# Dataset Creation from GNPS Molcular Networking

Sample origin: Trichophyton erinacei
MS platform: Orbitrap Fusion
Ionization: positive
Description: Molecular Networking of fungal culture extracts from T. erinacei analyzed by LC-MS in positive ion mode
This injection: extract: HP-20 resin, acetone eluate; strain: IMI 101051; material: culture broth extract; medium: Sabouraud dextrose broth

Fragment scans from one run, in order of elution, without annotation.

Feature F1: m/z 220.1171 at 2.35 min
202.1360 100
192.0801 56
177.1161 37
174.0891 34
191.0951 29
178.1121 26
203.0451 26
201.1150 20
189.0761 16
176.0701 15

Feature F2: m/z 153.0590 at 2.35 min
125.1451 100
70.0561 61
84.0581 44
82.0061 24
124.1461 19
135.0531 15
97.0201 13
133.9120 9
111.0051 8
108.1171 7

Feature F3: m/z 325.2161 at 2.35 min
308.1651 100
256.1611 74
96.1241 70
210.0911 58
116.0811 33
309.1850 26
141.0340 15
307.0810 13
182.1651 13
266.0240 10

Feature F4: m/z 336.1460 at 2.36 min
318.1641 100
319.1681 59
317.1180 48
222.1541 31
194.0901 31
308.0690 27
225.1950 25
307.2761 20
291.0261 20
123.0350 17

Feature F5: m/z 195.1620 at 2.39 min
167.1500 100
166.2111 50
125.1291 25
70.0751 12
168.1381 5
176.1211 2
177.1171 2
153.0281 1
149.1011 1
126.1051 1

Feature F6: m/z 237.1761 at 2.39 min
194.1091 100
195.0850 19
209.1651 17
220.1141 5
166.1511 3
112.1421 3
140.0941 2
210.1611 1
196.1191 1

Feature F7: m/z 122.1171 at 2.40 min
81.0671 100
94.0671 41
79.9600 30
93.0430 8
106.8550 5

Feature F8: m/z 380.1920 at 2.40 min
306.1781 100
195.1121 85
362.1970 41
344.1711 34
320.1821 27
290.1411 26
307.0901 23
363.2071 19
350.1511 16
196.0771 13

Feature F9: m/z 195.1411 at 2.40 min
167.1530 100
98.0801 23
125.0861 20
168.0811 13
70.0071 8
166.2061 7
126.1070 2
97.0210 2

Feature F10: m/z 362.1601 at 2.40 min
344.1331 100
195.0531 58
345.0731 48
251.9711 24
238.0770 22
247.1901 21
289.1750 19
316.0410 18
332.1501 18
318.1460 18

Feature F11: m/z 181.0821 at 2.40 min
163.0541 100
152.1040 95
153.0721 54
70.0431 41
135.1181 22
125.0761 17
121.1041 16
164.0031 14
138.0951 13
162.0371 11

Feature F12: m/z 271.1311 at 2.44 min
253.1641 100
181.1561 75
235.1601 53
217.1480 50
254.1541 27
163.0221 24
175.0961 18
189.1671 17
252.1841 17
182.1661 15

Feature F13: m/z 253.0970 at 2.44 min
235.1251 100
217.1101 61
236.0770 22
189.1131 20
175.1000 18
218.0591 15
163.1881 11
191.0490 8
223.1751 8
193.1241 7

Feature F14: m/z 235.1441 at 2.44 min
217.0991 100
218.1321 19
175.0341 17
189.0741 15
207.0981 10
160.9800 6
187.2381 5
191.0460 5
216.1251 5
176.1321 4

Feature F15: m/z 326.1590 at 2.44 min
308.1390 100
280.1480 28
182.0921 25
298.1131 16
194.1291 10
309.0580 10
165.0811 9
148.0791 5
136.0981 4
281.0490 3

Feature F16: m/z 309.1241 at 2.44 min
260.1301 100
261.1290 51
262.1301 49
192.0811 35
214.0971 33
263.1201 32
220.0191 24
184.1191 23
291.0810 20
144.0371 17

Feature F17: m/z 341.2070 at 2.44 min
293.1410 100
323.1710 92
196.1371 62
295.1981 39
247.1891 30
244.1551 24
324.0941 18
167.1371 18
294.1200 16
305.1811 16

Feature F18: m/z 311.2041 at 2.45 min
293.1410 100
164.1021 28
210.1501 27
294.1121 26
198.0411 24
265.1891 17
267.1551 6
164.9931 6
211.1561 5
135.0840 4

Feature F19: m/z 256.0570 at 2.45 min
238.0751 100
226.1120 83
127.0820 29
142.0601 26
130.0721 22
97.0141 21
237.1171 6
228.0651 6
227.1261 3
208.0370 3

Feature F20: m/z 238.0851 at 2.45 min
192.1001 100
109.0191 57
164.0611 33
210.0711 26
97.0601 22
130.1341 10
193.0981 8
142.0751 7
81.0051 6
154.0531 6

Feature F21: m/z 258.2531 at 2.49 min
212.2030 100
210.2341 87
143.1220 20
164.1790 16
182.2060 13
213.1160 8
184.1640 8
202.1590 7
230.1520 6
194.2061 5

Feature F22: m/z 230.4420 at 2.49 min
212.1521 100
86.1051 62
170.1611 44
152.0990 27
194.1441 25
128.1441 24
174.0581 12
100.1351 11
127.0551 11
99.1051 11

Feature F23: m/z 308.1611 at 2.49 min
260.1151 100
262.1331 63
290.1641 42
195.1591 29
261.0800 25
291.1521 21
214.1301 20
184.0250 18
165.0201 16
96.9791 16

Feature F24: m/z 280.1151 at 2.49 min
160.0451 100
148.1071 99
262.2050 68
136.0940 33
150.0501 28
244.2841 21
202.1721 20
155.9340 20
261.1911 20
208.0891 20

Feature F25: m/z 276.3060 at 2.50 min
258.1500 100
230.2381 45
248.2400 34
259.0130 10
144.1751 5
231.1610 3
249.1790 2
220.2400 2
210.2180 2
212.2511 1

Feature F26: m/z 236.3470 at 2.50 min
164.0111 100
162.0041 16
165.0911 13
190.0621 7
218.1270 6
200.1010 6
208.2061 4
122.0901 4
145.9841 3
194.1940 3

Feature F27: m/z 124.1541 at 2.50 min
96.1161 100
82.0691 52
81.0911 28
97.0851 19
83.0160 15
67.9950 13
95.0921 11
79.0061 7
69.9090 6
79.9880 5

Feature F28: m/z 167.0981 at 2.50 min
149.0511 100
139.0850 68
125.0691 37
148.1741 33
121.0731 19
137.1021 16
126.0480 11
119.1271 10
123.0960 10
138.1151 9

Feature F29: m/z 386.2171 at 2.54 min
320.2050 100
350.1641 49
368.1940 45
321.2310 20
242.1511 14
351.1570 13
369.1801 10
332.1971 8
223.1590 5
338.2251 4

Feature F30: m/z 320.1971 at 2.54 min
225.1770 100
197.2051 18
303.1601 16
226.0971 12
207.1501 12
169.1141 7
141.1311 6
235.1940 5
195.1331 5
252.1871 4

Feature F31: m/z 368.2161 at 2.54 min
350.1581 100
320.1861 70
332.1660 33
223.1141 31
351.1530 16
321.1111 7
333.1620 7
284.2041 6
195.1840 6
340.2190 5

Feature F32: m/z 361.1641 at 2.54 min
343.2231 100
295.1811 66
217.2071 12
344.2050 11
325.2031 10
195.0791 8
342.1660 8
296.0080 5
345.1010 2
333.0760 2

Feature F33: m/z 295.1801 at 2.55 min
249.1591 100
150.0101 91
196.1481 76
250.1041 15
151.0701 7
277.2511 5
197.1421 4
96.0830 4
105.0290 2
123.1300 2

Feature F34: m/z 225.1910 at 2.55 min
197.1911 100
141.1121 29
169.1011 16
113.0621 11
198.2011 11
86.0401 10
85.1051 7
112.1231 7
180.1671 3
142.1100 3

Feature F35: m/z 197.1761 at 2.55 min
152.1151 100
112.1281 69
86.0940 46
180.1171 28
84.0771 25
169.0841 17
85.0380 16
166.0321 11
153.0730 11
141.0340 11

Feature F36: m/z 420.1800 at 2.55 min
354.1920 100
384.1770 48
402.1780 47
355.1151 15
403.1641 9
276.1811 8
385.2031 8
350.1741 6
257.1461 5
366.1920 3

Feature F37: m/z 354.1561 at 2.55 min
259.1431 100
231.1240 23
337.1451 23
260.0580 20
207.0831 7
338.2131 7
336.2040 6
203.0731 5
130.0551 5
286.1960 4

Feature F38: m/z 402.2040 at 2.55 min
384.1890 100
354.1781 45
257.0271 24
385.1071 24
366.1360 21
383.2471 9
356.1011 8
366.7390 5
372.0470 5
358.0910 5

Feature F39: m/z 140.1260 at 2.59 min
122.0941 100
84.1191 88
96.0801 12
112.1011 10
123.0221 8
97.0471 6
95.1321 5
98.0580 4
93.0751 3
55.9800 2

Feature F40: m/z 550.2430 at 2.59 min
532.2290 100
493.1880 46
533.2681 27
522.2751 25
453.2161 17
436.1920 14
382.1991 11
435.1560 6
479.2840 6
437.2501 6

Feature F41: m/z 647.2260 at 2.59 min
629.2690 100
628.2781 69
610.2690 40
630.2510 38
611.2240 28
612.3041 14
532.1901 14
592.1381 13
580.2211 13
459.2301 11

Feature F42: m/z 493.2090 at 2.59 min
475.1541 100
396.1801 86
465.2200 82
476.1120 33
325.2321 32
422.2830 28
406.0941 23
466.2541 20
323.2341 17
378.1071 16

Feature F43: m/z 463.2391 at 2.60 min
406.2661 100
435.2591 61
407.2361 35
436.2130 16
238.1441 12
378.2601 9
445.1841 8
408.3451 5
226.1250 5
220.1881 5

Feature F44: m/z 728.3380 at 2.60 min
692.2621 100
710.2590 64
693.2720 59
711.1940 49
662.3030 36
674.2681 26
663.3041 24
675.2640 16
584.2701 9
567.1680 8

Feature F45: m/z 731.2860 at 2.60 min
713.2921 100
694.2530 79
712.2581 76
664.3060 26
702.2021 21
714.3860 20
695.2231 20
721.4081 12
676.2510 12
665.3130 11

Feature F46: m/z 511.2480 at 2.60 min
396.1371 100
414.1581 73
341.1891 56
339.2031 29
397.1421 28
493.1230 18
286.1110 16
415.0970 15
323.2141 14
342.1400 14

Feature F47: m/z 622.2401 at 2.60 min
603.2491 100
604.2040 85
586.2070 34
507.1721 22
594.5361 18
605.1940 18
593.1671 15
585.1370 14
556.2751 11
558.2270 11

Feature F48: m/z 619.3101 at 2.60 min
601.2731 100
602.2101 81
583.2501 37
584.2780 20
610.1901 20
553.2010 18
445.1660 14
571.7131 11
559.2220 11
576.8340 11

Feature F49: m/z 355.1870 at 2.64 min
307.1781 100
337.1880 95
309.1731 41
196.0931 36
210.1821 35
261.1701 31
258.1111 26
181.1490 17
308.1180 16
338.1831 15

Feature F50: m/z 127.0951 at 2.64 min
99.0971 100
82.0801 44
69.9971 12
98.1201 11
99.9511 2

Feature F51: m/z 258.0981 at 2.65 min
212.1781 100
210.1711 91
97.0541 23
143.0241 21
182.1631 16
164.1351 15
230.1851 9
184.0831 8
112.0381 7
240.1001 7

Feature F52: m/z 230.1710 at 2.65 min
212.1981 100
170.0961 39
110.1380 32
194.0411 24
152.0551 22
99.0510 16
213.0910 16
153.1271 16
127.0790 15
100.0790 13

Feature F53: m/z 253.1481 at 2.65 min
210.1400 100
182.1770 97
225.1621 89
211.1401 55
236.1571 44
138.1011 34
183.1690 15
235.1631 12
226.1321 11
212.0981 10

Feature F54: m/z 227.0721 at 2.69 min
199.1250 100
179.0691 100
125.0501 72
153.0571 50
182.0301 18
115.0801 16
180.1151 14
198.2290 13
210.0060 12
200.1161 9

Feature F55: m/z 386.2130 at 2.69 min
320.2500 100
368.1970 85
350.2340 68
369.1211 22
242.1841 19
321.1911 18
351.2520 11
367.1541 11
252.2571 9
338.1400 8

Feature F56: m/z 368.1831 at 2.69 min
350.2161 100
320.1901 92
332.1481 50
340.1561 19
351.1181 18
223.0361 14
341.1630 11
321.2331 10
252.1201 10
242.1790 9

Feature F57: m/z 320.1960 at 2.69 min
207.1190 100
225.1161 78
226.0931 12
208.0341 11
197.1900 11
303.1541 8
252.2001 7
164.0751 4
141.0750 4
195.2031 4

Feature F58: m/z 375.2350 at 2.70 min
357.1650 100
309.1620 51
231.1880 13
339.1790 7
358.1710 7
310.1620 2
230.1891 1
340.1471 1
196.1571 1

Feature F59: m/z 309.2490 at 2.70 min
263.2120 100
164.1271 85
196.0701 74
264.1680 20
150.0620 16
96.0331 13
165.0891 12
210.1430 10
197.0811 6
291.2150 2

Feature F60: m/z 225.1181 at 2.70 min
197.2241 100
141.0841 40
84.0721 12
169.1301 10
207.1651 9
86.1221 9
112.0341 8
113.0930 7
198.1741 6
85.0601 5

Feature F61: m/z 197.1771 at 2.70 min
152.1690 100
171.1161 51
169.1191 49
112.0540 38
84.0081 30
86.0541 29
141.0981 23
178.0670 21
179.0950 21
129.0861 20

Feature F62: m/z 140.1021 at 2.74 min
84.0161 100
122.1021 87
96.1171 12
112.0890 9
97.0450 8
95.1070 4
123.0070 3
111.1070 2
98.0431 2
69.9971 2

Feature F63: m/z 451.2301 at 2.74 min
433.2431 100
423.1920 67
354.2031 32
380.1941 25
309.2241 25
434.1860 23
406.2090 19
424.2270 18
364.1141 16
283.1301 16

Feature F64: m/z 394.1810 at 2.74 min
366.1971 100
226.1071 30
376.2691 25
367.1880 23
297.1880 18
307.2341 9
169.1481 7
252.1331 6
349.0481 6
377.3090 6

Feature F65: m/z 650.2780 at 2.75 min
553.2291 100
383.1641 86
440.1861 61
286.1310 43
563.2211 37
554.2350 36
535.2861 31
325.1411 24
384.1640 18
268.0820 12

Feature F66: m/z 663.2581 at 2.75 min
645.3021 100
646.2791 27
592.2671 20
635.3311 15
566.1340 8
535.2081 6
453.2310 5
627.2120 4
591.4661 3
636.3080 3

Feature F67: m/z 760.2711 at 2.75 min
742.2941 100
743.2391 82
741.2230 80
378.1620 54
723.2751 36
724.1821 27
725.2610 21
693.3500 17
616.2141 17
732.6301 15

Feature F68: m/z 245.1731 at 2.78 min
217.1671 100
218.1330 15
216.2351 15
200.1171 6
98.0281 5
120.1441 4
175.0921 3
172.1691 3
203.1000 2
227.1161 2

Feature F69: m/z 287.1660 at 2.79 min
244.1051 100
245.0900 83
259.1811 28
216.2171 24
138.0921 21
270.1651 17
246.1530 10
217.1571 8
260.1951 7
228.0940 7

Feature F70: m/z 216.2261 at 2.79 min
200.1571 100
199.1301 86
98.0760 68
172.1791 61
120.0491 41
173.1611 16
69.9881 13
109.0550 7
91.0330 6
70.9650 4

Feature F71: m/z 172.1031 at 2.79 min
115.1091 100
127.0921 54
155.0411 51
116.0450 4
155.9540 4
142.9530 2
128.0851 2
165.9570 1

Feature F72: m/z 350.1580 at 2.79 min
332.1000 100
331.1241 81
333.1281 70
281.1241 55
302.1170 43
305.0831 24
304.1100 24
322.1010 22
188.0361 21
314.0871 20

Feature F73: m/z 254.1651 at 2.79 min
169.0911 100
197.0991 46
170.0560 12
155.0940 8
226.0880 6
183.1160 6
197.9671 5
208.1010 5
141.1611 4
227.2291 4

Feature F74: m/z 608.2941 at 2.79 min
511.2541 100
493.2261 48
512.2231 31
398.1861 29
283.1451 26
341.2170 22
396.1190 21
436.1771 19
383.2050 15
494.1331 15

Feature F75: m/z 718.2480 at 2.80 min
700.2990 100
699.3541 55
701.2720 46
681.2160 33
682.3160 24
603.2241 23
691.2040 18
683.0751 17
546.2900 16
604.2590 15

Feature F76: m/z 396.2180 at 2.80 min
339.1620 100
311.2361 14
197.1121 12
340.1651 10
268.0920 10
368.1750 9
297.2110 8
240.1821 6
169.0840 4
378.1631 4

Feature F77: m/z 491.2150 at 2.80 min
472.1750 100
473.1660 98
424.1981 41
474.1081 41
455.1701 38
425.2290 34
332.1250 22
454.2171 17
346.1350 8
426.0651 7

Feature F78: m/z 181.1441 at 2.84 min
153.0931 100
125.1151 50
163.0721 13
70.0311 4
135.1161 3
154.0621 3
121.1511 2
97.0821 1
137.1111 1
164.0000 1

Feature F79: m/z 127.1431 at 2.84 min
99.1011 100
70.0841 15
97.9891 11
82.9101 4

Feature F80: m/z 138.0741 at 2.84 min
110.0701 100
70.0100 53
120.0791 38
96.0761 11
94.9921 11
93.9510 11
69.0250 10
93.0920 9
121.0301 7
108.1151 7

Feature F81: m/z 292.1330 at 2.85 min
244.0781 100
246.1131 59
243.1061 25
97.0091 16
216.1371 15
198.1211 14
247.0540 12
274.0831 11
142.9971 11
245.1011 10

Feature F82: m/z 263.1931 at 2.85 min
150.1061 100
164.0941 74
144.1511 26
132.0640 26
246.1471 25
120.0601 21
141.0850 16
186.1701 15
228.0220 9
151.0731 8

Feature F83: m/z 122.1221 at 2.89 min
81.0811 100
94.1170 22
80.0470 19
105.1010 15
93.0010 10
95.0201 8
68.9690 6
55.0070 5

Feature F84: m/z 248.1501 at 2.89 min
105.1231 100
230.0931 48
204.0941 45
97.0341 44
200.0991 41
202.1371 23
143.0181 22
218.1180 20
201.1011 19
231.0311 17

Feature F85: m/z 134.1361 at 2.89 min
105.0831 100
117.0721 97
118.0401 9
107.0551 4
105.9420 4
119.1220 1

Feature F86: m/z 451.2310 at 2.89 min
433.2531 100
423.2381 79
354.2320 31
380.1771 30
424.1461 26
309.1561 25
406.1100 24
434.2450 23
364.1080 22
283.1171 20

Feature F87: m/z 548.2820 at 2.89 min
530.1870 100
529.2490 56
531.1591 54
512.2531 43
482.2141 39
513.2051 27
511.1681 25
479.2711 23
500.2050 13
440.1790 13

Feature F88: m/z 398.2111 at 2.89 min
283.1581 100
228.1121 24
255.1161 14
226.0821 14
381.1891 10
284.0580 8
173.1211 7
380.1471 7
212.2381 4
300.2151 4

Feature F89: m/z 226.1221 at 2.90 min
198.1711 100
208.1431 53
197.1370 50
199.0701 45
125.0471 41
179.0791 35
207.1471 34
152.9921 34
182.0401 26
181.0941 23

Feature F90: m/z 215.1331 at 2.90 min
100.0961 100
130.1051 44
171.1401 35
197.0570 23
144.0351 21
198.0691 21
72.0581 20
179.1011 20
186.1791 19
82.0700 18

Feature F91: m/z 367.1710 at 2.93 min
349.1410 100
301.1301 40
223.1611 12
350.0941 8
331.0941 6
348.1851 4
302.1181 4
120.1181 1

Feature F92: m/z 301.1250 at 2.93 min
198.1031 100
154.0511 54
171.0981 25
199.1441 14
255.1431 10
244.0680 5
233.1971 5
130.0431 4
143.1381 3
153.1291 3

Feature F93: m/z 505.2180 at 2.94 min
448.2071 100
477.2970 61
486.2891 52
420.2711 50
487.1891 46
449.2631 39
488.1421 31
468.2001 26
238.0800 23
421.2761 20

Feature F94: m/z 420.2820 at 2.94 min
392.2870 100
238.0721 74
183.1771 71
335.1951 54
210.0971 21
393.3000 19
239.0771 12
184.0721 12
336.0581 7
307.1600 7

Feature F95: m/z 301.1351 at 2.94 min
198.0701 100
153.9811 86
171.0841 22
199.0781 22
255.1231 10
244.1351 7
233.0620 5
143.0721 5
209.0371 5
108.0670 4

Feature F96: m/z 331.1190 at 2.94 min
313.1601 100
283.1551 94
314.1530 43
284.0781 37
301.1301 33
312.1391 27
302.0900 22
303.1571 18
288.1161 18
304.1271 15

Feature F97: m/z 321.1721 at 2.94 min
276.2810 100
155.0611 86
304.1551 82
303.2261 68
181.0950 46
260.0880 15
277.1021 14
207.0080 13
305.2161 9
246.1110 8

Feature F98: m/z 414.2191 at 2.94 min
396.1781 100
397.2340 97
270.1281 63
395.1991 40
355.1521 37
354.1320 28
211.1500 20
378.2561 18
253.1271 15
271.1170 15

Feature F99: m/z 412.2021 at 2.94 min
394.1811 100
395.1530 50
364.0991 39
376.1111 29
396.1351 17
385.1451 17
366.1511 16
377.1691 12
324.1541 11
297.0570 10

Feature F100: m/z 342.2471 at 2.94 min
283.1801 100
325.1801 75
270.2240 65
282.1781 52
324.1990 28
326.0060 21
284.1781 19
253.1270 18
307.1701 13
211.1241 13

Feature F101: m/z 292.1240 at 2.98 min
244.1431 100
246.1100 65
97.0141 17
216.1241 17
198.0941 15
143.0811 11
228.0861 7
120.1191 7
226.1061 6
274.0930 5

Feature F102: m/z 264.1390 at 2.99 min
144.1131 100
132.1011 99
246.0970 80
120.1351 68
186.1021 40
168.0801 35
228.0951 30
156.0871 29
134.0751 25
204.1861 21

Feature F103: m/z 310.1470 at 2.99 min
292.1090 100
264.1340 26
166.1321 23
282.1561 13
120.1371 9
178.0911 9
293.1060 7
132.1141 5
244.1111 2
265.1701 1

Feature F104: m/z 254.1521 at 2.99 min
226.1580 100
155.1341 28
225.2871 13
224.0121 4
72.0080 4
197.1711 3
184.9971 3
209.0171 2
235.9790 2
163.9970 2

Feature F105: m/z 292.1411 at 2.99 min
244.0980 100
246.1101 70
216.0981 17
198.1411 16
96.9841 15
143.0171 14
245.0571 12
247.0061 11
120.0931 7
112.0620 6

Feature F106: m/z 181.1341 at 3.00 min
163.0980 100
153.0831 31
135.1361 19
121.1171 19
125.0711 19
164.0851 12
133.0641 8
145.0601 8
137.0701 8
154.0581 3

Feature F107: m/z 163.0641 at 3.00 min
135.1061 100
121.0861 29
145.0201 24
133.1311 16
109.1181 6
136.0651 5
122.0601 4
106.9990 3
145.9621 3
134.0991 3

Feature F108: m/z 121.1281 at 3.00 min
65.9570 100
93.0640 90
91.4260 61

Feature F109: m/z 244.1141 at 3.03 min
198.0971 100
199.0911 14
171.0561 13
226.0671 3
120.1201 2
172.1801 2
227.0141 2
130.0120 1
209.1671 1
96.1041 1

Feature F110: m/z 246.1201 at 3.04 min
216.1251 100
199.0831 75
156.0691 50
228.0750 45
210.1121 18
198.0701 17
158.0501 17
96.9851 16
200.0541 16
172.0711 15

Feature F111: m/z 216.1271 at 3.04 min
120.1281 100
199.0981 92
188.1211 82
198.1361 74
97.0121 69
130.1421 59
119.1301 34
145.0801 30
174.0920 28
158.0451 22

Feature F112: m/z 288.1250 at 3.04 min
214.1251 100
188.1430 15
260.1481 14
215.0620 10
134.1121 9
270.1391 6
228.1151 4
246.0750 4
172.1391 3
242.0911 3

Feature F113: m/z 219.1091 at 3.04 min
201.0561 100
173.0931 39
191.1251 26
177.0661 16
163.0611 8
202.0060 8
149.0851 7
147.0871 5
121.1101 5
135.1791 4

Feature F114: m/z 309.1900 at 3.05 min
263.1411 100
150.0991 43
210.1110 35
264.1350 34
164.0801 29
196.1481 18
165.1200 8
151.1331 7
211.1241 7
281.1611 4

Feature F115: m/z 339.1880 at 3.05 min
291.2081 100
321.2541 52
309.1560 35
292.0870 23
311.1920 21
320.1821 16
322.2331 15
293.1530 14
310.1981 11
294.2050 4

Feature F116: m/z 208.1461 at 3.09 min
164.0441 100
124.0981 57
109.0451 43
110.0941 32
180.0921 28
112.0981 24
100.1021 22
152.0031 21
190.0601 12
162.0671 12

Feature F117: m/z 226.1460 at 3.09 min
208.1040 100
196.0721 40
136.0661 37
112.1191 36
100.0431 25
178.0591 18
197.1641 16
190.1071 9
97.0651 9
209.0480 8

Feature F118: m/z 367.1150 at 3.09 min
349.1440 100
301.0991 43
223.1070 13
350.1091 10
331.1431 5
348.4061 5
302.0320 3
322.1271 2
321.2471 2
339.1570 1
